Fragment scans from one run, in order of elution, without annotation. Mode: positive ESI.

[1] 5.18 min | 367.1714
(81.0701 85)
(93.0700 69)
(107.0856 71)
(123.1169 80)
(129.0734 95)
(173.1326 102)
(331.1940 110)
(349.1667 64)
(350.1641 62)
(367.1714 999)

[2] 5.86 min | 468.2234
(355.1547 629)
(369.1702 502)
(373.1275 519)
(387.1814 671)
(405.1486 524)
(415.1783 829)
(433.1452 717)
(433.1961 999)
(451.1458 512)
(468.2185 703)

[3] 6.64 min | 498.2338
(137.0598 872)
(155.0704 760)
(325.1439 652)
(385.1662 763)
(403.1809 743)
(413.1585 595)
(431.1750 999)
(445.1802 764)
(449.1888 769)
(463.2023 888)

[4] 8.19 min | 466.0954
(79.0545 598)
(105.0701 604)
(119.0856 602)
(131.0857 654)
(135.0806 991)
(179.1068 881)
(223.1330 616)
(399.1823 619)
(417.1968 755)
(431.2071 999)

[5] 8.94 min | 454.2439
(107.0857 639)
(109.0650 613)
(135.0807 562)
(149.0963 821)
(299.1643 543)
(327.1593 616)
(359.1856 692)
(387.1795 827)
(405.1932 999)
(419.2056 623)

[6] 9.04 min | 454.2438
(83.0858 632)
(95.0856 517)
(107.0856 566)
(184.0737 425)
(327.1590 477)
(345.1697 462)
(359.1855 662)
(387.1810 761)
(405.1947 999)
(419.2038 560)

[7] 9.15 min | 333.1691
(107.0856 122)
(119.0856 99)
(171.1172 103)
(213.1276 116)
(241.1227 116)
(255.1381 125)
(273.1489 126)
(301.1438 122)
(315.1957 127)
(333.1678 999)

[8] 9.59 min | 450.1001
(79.0545 808)
(81.0702 658)
(105.0700 616)
(107.0856 730)
(119.0857 603)
(133.1013 822)
(159.0806 999)
(161.0964 775)
(219.0576 698)
(239.1436 601)

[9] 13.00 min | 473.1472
(90.9769 32)
(313.7874 23)
(313.8204 22)
(403.2017 30)
(404.2022 149)
(409.2061 23)
(427.2196 121)
(457.1128 19)
(458.1242 47)
(473.1477 999)

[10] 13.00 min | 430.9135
(80.9481 81)
(90.9767 482)
(158.9644 430)
(226.9522 446)
(311.2949 999)
(312.2987 241)
(371.1624 75)
(403.2003 765)
(408.2032 68)
(426.2163 392)

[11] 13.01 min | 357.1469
(90.9768 431)
(137.8533 27)
(192.9859 34)
(220.9349 319)
(240.2330 46)
(288.9220 125)
(310.8996 45)
(357.1472 999)

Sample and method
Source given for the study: Ocean Environmental Samples
Acquired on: Q Exactive
Method: Q Exactive
Data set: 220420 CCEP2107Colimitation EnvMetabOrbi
